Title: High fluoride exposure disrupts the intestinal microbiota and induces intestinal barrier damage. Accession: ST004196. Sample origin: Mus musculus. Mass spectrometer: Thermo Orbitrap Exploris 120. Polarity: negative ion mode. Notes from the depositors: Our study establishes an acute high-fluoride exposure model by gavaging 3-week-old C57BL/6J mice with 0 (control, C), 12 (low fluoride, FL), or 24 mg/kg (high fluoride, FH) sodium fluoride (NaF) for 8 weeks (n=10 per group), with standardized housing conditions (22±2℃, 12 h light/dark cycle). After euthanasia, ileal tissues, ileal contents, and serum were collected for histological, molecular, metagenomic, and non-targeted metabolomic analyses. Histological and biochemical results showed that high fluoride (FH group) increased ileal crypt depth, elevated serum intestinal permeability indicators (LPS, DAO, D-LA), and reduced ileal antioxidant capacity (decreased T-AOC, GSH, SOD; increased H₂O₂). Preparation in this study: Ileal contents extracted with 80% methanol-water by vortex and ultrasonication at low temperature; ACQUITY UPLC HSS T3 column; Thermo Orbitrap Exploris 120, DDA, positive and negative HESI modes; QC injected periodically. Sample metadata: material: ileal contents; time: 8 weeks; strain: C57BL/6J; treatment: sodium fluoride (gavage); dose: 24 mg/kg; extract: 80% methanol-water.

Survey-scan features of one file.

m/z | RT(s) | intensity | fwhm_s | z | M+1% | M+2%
524.0814 | 37 | 1.2e6 | 3 | - | - | -
878.2038 | 37 | 9.6e5 | 3 | - | - | -
840.2644 | 37 | 7.0e5 | 3 | - | - | -
277.0502 | 37 | 6.6e5 | 3 | - | - | -
411.0737 | 37 | 6.6e5 | 2 | - | - | -
307.0610 | 37 | 6.0e5 | 3 | - | - | -
71.0137 | 37 | 6.0e5 | 3 | - | - | -
209.0805 | 37 | 5.5e5 | 11 | - | - | -
856.2883 | 37 | 5.2e5 | 2 | - | - | -
842.2645 | 37 | 5.1e5 | 2 | - | - | -
79.9576 | 37 | 4.7e5 | 3 | - | - | -
78.1324 | 37 | 4.5e5 | 3 | - | - | -
650.2130 | 38 | 2.7e6 | 4 | 1 | 31 | -
183.9626 | 38 | 2.0e6 | 3 | - | - | -
357.1029 | 38 | 1.4e6 | 3 | - | - | -
381.0977 | 38 | 1.4e6 | 2 | - | - | -
952.2805 | 38 | 1.3e6 | 5 | 1 | 52 | -
705.1920 | 38 | 1.3e6 | 5 | - | - | -
767.2516 | 38 | 1.1e6 | 2 | - | - | -
320.0650 | 38 | 8.9e5 | 3 | - | - | -
253.0494 | 38 | 8.8e5 | 5 | - | - | -
189.0345 | 38 | 7.2e5 | 4 | - | - | -
318.0492 | 38 | 5.8e5 | 4 | - | - | -
197.9394 | 38 | 4.9e5 | 4 | - | - | -
364.0906 | 38 | 4.7e5 | 2 | - | - | -
245.0426 | 38 | 2.7e6 | 3 | - | - | -
775.1710 | 38 | 2.5e6 | 2 | 1 | 25 | 14
187.0375 | 38 | 2.2e6 | 3 | - | - | -
239.0767 | 38 | 2.1e6 | 5 | - | - | -
233.0772 | 38 | 1.6e6 | 4 | - | - | -
399.1181 | 38 | 1.5e6 | 2 | - | - | -
231.0449 | 38 | 1.3e6 | 4 | - | - | -
247.0398 | 38 | 1.0e6 | 3 | - | - | -
680.2118 | 38 | 7.5e5 | 4 | - | - | -
449.0585 | 38 | 7.0e5 | 3 | - | - | -
895.2681 | 38 | 7.0e5 | 3 | - | - | -
351.0868 | 38 | 6.7e5 | 3 | - | - | -
555.1504 | 38 | 5.5e5 | 3 | - | - | -
551.1773 | 38 | 4.6e5 | 3 | - | - | -
319.0795 | 38 | 2.7e6 | 3 | - | - | -
881.2518 | 38 | 2.1e6 | 3 | 1 | 38 | 36
678.2134 | 38 | 1.1e6 | 3 | - | - | -
136.0071 | 38 | 9.9e5 | 6 | - | - | -
219.0981 | 38 | 8.7e5 | 2 | - | - | -
321.0764 | 38 | 8.5e5 | 3 | - | - | -
166.0386 | 38 | 8.5e5 | 3 | - | - | -
437.0407 | 38 | 8.2e5 | 2 | - | - | -
832.2589 | 38 | 7.8e5 | 3 | - | - | -
556.1009 | 38 | 7.5e5 | 1 | - | - | -
88.0402 | 38 | 7.5e5 | 3 | - | - | -
970.2909 | 38 | 7.1e5 | 3 | - | - | -
375.1130 | 38 | 6.6e5 | 1 | - | - | -
328.0814 | 38 | 6.0e5 | 2 | - | - | -
955.2898 | 38 | 5.4e5 | 3 | - | - | -
189.0876 | 38 | 5.1e5 | 2 | - | - | -
702.1099 | 38 | 4.9e5 | 4 | - | - | -
733.2154 | 38 | 4.6e5 | 3 | - | - | -
482.1373 | 38 | 4.2e5 | 2 | - | - | -
349.0898 | 39 | 2.2e6 | 3 | - | - | -
670.2073 | 39 | 2.0e6 | 2 | 1 | 34 | 53
378.1062 | 39 | 1.6e6 | 3 | - | - | -
636.1976 | 39 | 1.4e6 | 4 | - | - | -
699.2184 | 39 | 1.3e6 | 3 | - | - | -
537.1661 | 39 | 1.1e6 | 2 | - | - | -
130.0619 | 39 | 9.4e5 | 2 | - | - | -
324.9833 | 39 | 8.7e5 | 3 | - | - | -
759.2439 | 39 | 7.0e5 | 2 | - | - | -
834.2562 | 39 | 6.4e5 | 2 | - | - | -
418.1117 | 39 | 5.3e5 | 4 | - | - | -
772.2432 | 39 | 4.1e5 | 2 | - | - | -
346.9650 | 39 | 1.7e6 | 4 | - | - | -
542.0844 | 39 | 1.5e6 | 3 | - | - | -
392.0857 | 39 | 1.5e6 | 3 | - | - | -
124.9910 | 39 | 1.4e6 | 2 | - | - | -
237.0608 | 39 | 1.4e6 | 5 | - | - | -
200.9675 | 39 | 1.3e6 | 4 | - | - | -
129.0189 | 39 | 9.0e5 | 3 | - | - | -
408.1172 | 39 | 6.9e5 | 2 | - | - | -
616.1214 | 39 | 5.1e5 | 1 | - | - | -
344.0744 | 39 | 4.7e5 | 3 | - | - | -
309.1016 | 39 | 4.2e5 | 2 | - | - | -
213.9844 | 39 | 4.1e5 | 3 | - | - | -
164.8357 | 39 | 2.3e6 | 16 | - | - | -
201.0167 | 39 | 1.7e6 | 4 | - | - | -
436.1123 | 39 | 1.2e6 | 2 | - | - | -
327.0926 | 39 | 1.1e6 | 3 | - | - | -
152.0020 | 39 | 1.0e6 | 2 | - | - | -
203.0139 | 39 | 7.3e5 | 4 | - | - | -
260.9797 | 39 | 6.4e5 | 2 | - | - | -
229.0118 | 39 | 5.6e5 | 3 | - | - | -
258.9817 | 39 | 5.6e5 | 3 | - | - | -
260.9972 | 39 | 5.4e5 | 1 | - | - | -
345.0961 | 39 | 4.9e5 | 2 | - | - | -
407.0951 | 39 | 4.5e5 | 4 | - | - | -
218.0258 | 39 | 4.3e5 | 2 | - | - | -
509.0789 | 39 | 4.2e5 | 4 | - | - | -
665.2146 | 39 | 3.9e5 | 2 | - | - | -
135.0296 | 39 | 3.0e6 | 2 | - | - | -
293.0806 | 39 | 1.9e6 | 2 | 1 | 31 | -
198.8079 | 39 | 1.9e6 | 6 | - | - | -
193.0129 | 39 | 1.6e6 | 2 | - | - | -
829.1513 | 39 | 1.2e6 | 3 | - | - | -
134.8649 | 39 | 1.2e6 | 4 | - | - | -
435.0433 | 39 | 1.1e6 | 10 | - | - | -
604.1723 | 39 | 1.0e6 | 2 | - | - | -
197.0218 | 39 | 9.7e5 | 6 | - | - | -
203.7986 | 39 | 8.5e5 | 4 | - | - | -
299.0979 | 39 | 8.2e5 | 3 | - | - | -
247.0584 | 39 | 7.6e5 | 3 | - | - | -
409.0526 | 39 | 7.4e5 | 2 | - | - | -
196.0726 | 39 | 6.6e5 | 2 | - | - | -
275.1074 | 39 | 6.0e5 | 4 | - | - | -
131.0347 | 39 | 5.3e5 | 26 | - | - | -
317.0538 | 39 | 5.1e5 | 5 | - | - | -
136.8626 | 39 | 5.0e5 | 3 | - | - | -
418.0948 | 39 | 4.3e5 | 2 | - | - | -
300.0606 | 39 | 4.2e5 | 4 | - | - | -
187.0189 | 40 | 2.8e6 | 3 | - | - | -
308.0982 | 40 | 2.4e6 | 3 | - | - | -
132.8675 | 40 | 1.5e6 | 3 | - | - | -
726.1192 | 40 | 1.1e6 | 3 | - | - | -
442.1197 | 40 | 1.0e6 | 2 | - | - | -
771.2397 | 40 | 1.0e6 | 2 | - | - | -
371.1186 | 40 | 7.4e5 | 2 | - | - | -
511.1239 | 40 | 7.0e5 | 2 | - | - | -
444.1344 | 40 | 5.9e5 | 3 | - | - | -
598.1647 | 40 | 5.6e5 | 3 | - | - | -
851.1330 | 40 | 5.1e5 | 3 | - | - | -
402.9401 | 40 | 4.7e5 | 2 | - | - | -
583.0864 | 40 | 4.4e5 | 2 | - | - | -
543.0867 | 40 | 4.0e5 | 3 | - | - | -
195.0100 | 40 | 4.0e5 | 2 | - | - | -
824.1827 | 40 | 3.9e5 | 1 | - | - | -
387.0705 | 40 | 3.3e6 | 2 | - | - | -
509.1270 | 40 | 2.5e6 | 2 | - | - | -
191.0193 | 40 | 1.9e6 | 4 | - | - | -
928.2773 | 40 | 8.9e5 | 2 | 1 | 45 | -
290.0986 | 40 | 8.4e5 | 3 | - | - | -
361.0900 | 40 | 6.5e5 | 3 | - | - | -
258.0739 | 40 | 6.5e5 | 3 | - | - | -
325.0329 | 40 | 6.4e5 | 8 | - | - | -
192.9921 | 40 | 5.5e5 | 6 | - | - | -
317.1094 | 40 | 5.5e5 | 4 | - | - | -
78.0221 | 40 | 4.5e5 | 4 | - | - | -
373.1346 | 40 | 4.4e5 | 3 | - | - | -
155.0016 | 40 | 3.9e5 | 6 | - | - | -
193.8152 | 40 | 3.3e6 | 6 | - | - | -
866.1903 | 40 | 3.0e6 | 3 | 1 | 41 | 20
759.1483 | 40 | 2.6e6 | 5 | 1 | 29 | 73
82.9718 | 40 | 2.1e6 | 4 | - | - | -
213.0168 | 40 | 1.4e6 | 3 | - | - | -
613.0698 | 40 | 9.1e5 | 2 | - | - | -
80.9167 | 40 | 8.6e5 | 6 | - | - | -
78.9187 | 40 | 7.1e5 | 7 | - | - | -
316.1142 | 40 | 6.3e5 | 2 | - | - | -
158.0456 | 40 | 5.8e5 | 2 | - | - | -
707.2356 | 40 | 4.0e5 | 3 | - | - | -
140.9860 | 40 | 3.9e5 | 3 | - | - | -
207.8364 | 41 | 2.0e6 | 8 | - | - | -
400.9449 | 41 | 1.9e6 | 6 | - | - | -
215.1033 | 41 | 1.5e6 | 2 | - | - | -
263.0797 | 41 | 1.4e6 | 1 | - | - | -
196.8108 | 41 | 1.3e6 | 7 | - | - | -
605.1933 | 41 | 1.3e6 | 2 | - | - | -
459.1375 | 41 | 1.2e6 | 2 | - | - | -
320.0147 | 41 | 1.0e6 | 3 | - | - | -
601.0914 | 41 | 7.0e5 | 6 | - | - | -
158.8464 | 41 | 5.6e5 | 4 | - | - | -
201.0528 | 41 | 5.0e5 | 1 | - | - | -
180.9808 | 41 | 4.6e5 | 3 | - | - | -
247.0930 | 41 | 3.5e6 | 1 | - | - | -
202.0352 | 41 | 6.0e5 | 3 | - | - | -
166.0176 | 41 | 5.7e5 | 3 | - | - | -
449.1055 | 41 | 5.4e5 | 4 | - | - | -
615.1437 | 41 | 5.0e5 | 2 | - | - | -
285.0825 | 41 | 4.6e5 | 2 | - | - | -
332.0646 | 41 | 4.3e5 | 2 | - | - | -
291.0385 | 41 | 3.9e5 | 2 | - | - | -
147.0295 | 41 | 3.9e5 | 3 | - | - | -
333.0949 | 41 | 1.6e6 | 2 | - | - | -
260.0883 | 41 | 1.6e6 | 2 | - | - | -
248.0770 | 41 | 1.2e6 | 2 | - | - | -
320.1011 | 41 | 7.4e5 | 1 | - | - | -
284.1244 | 41 | 7.1e5 | 1 | - | - | -
177.0401 | 41 | 5.7e5 | 6 | - | - | -
603.1766 | 41 | 5.6e5 | 3 | - | - | -
259.0588 | 41 | 5.6e5 | 4 | - | - | -
331.1244 | 41 | 4.7e5 | 2 | - | - | -
300.0834 | 41 | 4.1e5 | 2 | - | - | -
250.0385 | 41 | 3.0e6 | 2 | 1 | 13 | -
193.0713 | 41 | 2.6e6 | 1 | - | - | -
231.0982 | 41 | 1.8e6 | 1 | - | - | -
281.0538 | 41 | 1.6e6 | 2 | - | - | -
671.1883 | 41 | 1.5e6 | 1 | - | - | -
317.0639 | 41 | 1.4e6 | 3 | - | - | -
245.1137 | 41 | 1.2e6 | 2 | - | - | -
223.0454 | 41 | 1.2e6 | 2 | - | - | -
217.1188 | 41 | 1.1e6 | 2 | - | - | -
205.0350 | 41 | 1.1e6 | 2 | - | - | -
286.0150 | 41 | 1.0e6 | 1 | - | - | -
